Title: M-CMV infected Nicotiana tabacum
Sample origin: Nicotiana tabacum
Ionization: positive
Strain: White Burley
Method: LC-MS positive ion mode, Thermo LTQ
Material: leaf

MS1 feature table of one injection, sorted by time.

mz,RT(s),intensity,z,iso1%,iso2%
179.0,1,6.0e4,-,-,-
156.9,1,5.7e4,-,-,-
197.0,1,4.3e4,-,-,-
210.8,1,2.9e4,-,-,-
192.0,1,2.3e4,-,-,-
264.1,1,1.5e4,-,-,-
790.9,31,3.1e4,-,-,-
376.4,31,2.0e4,-,-,-
389.0,31,1.9e4,-,-,-
500.7,31,1.9e4,-,-,-
558.6,31,1.7e4,-,-,-
743.5,31,1.6e4,-,-,-
509.5,32,5.0e4,-,-,-
276.7,32,4.9e4,-,-,-
512.9,32,4.0e4,-,-,-
446.8,32,3.8e4,-,-,-
617.4,32,3.7e4,-,-,-
583.5,32,3.7e4,-,-,-
461.0,32,3.4e4,-,-,-
561.1,32,3.1e4,-,-,-
554.0,32,2.8e4,-,-,-
450.9,32,2.8e4,-,-,-
567.1,32,2.6e4,-,-,-
659.1,32,2.5e4,-,-,-
360.3,32,2.4e4,-,-,-
306.8,32,2.4e4,-,-,-
432.8,32,2.4e4,-,-,-
283.1,32,2.3e4,-,-,-
409.7,32,2.3e4,-,-,-
368.6,32,2.3e4,-,-,-
355.6,32,2.2e4,-,-,-
667.4,32,2.2e4,-,-,-
441.6,32,1.9e4,-,-,-
557.9,32,1.8e4,-,-,-
834.3,32,1.7e4,-,-,-
465.7,32,1.5e4,-,-,-
411.7,32,1.3e4,-,-,-
264.0,32,5.2e4,-,-,-
403.3,32,4.8e4,-,-,-
362.2,32,4.1e4,-,-,-
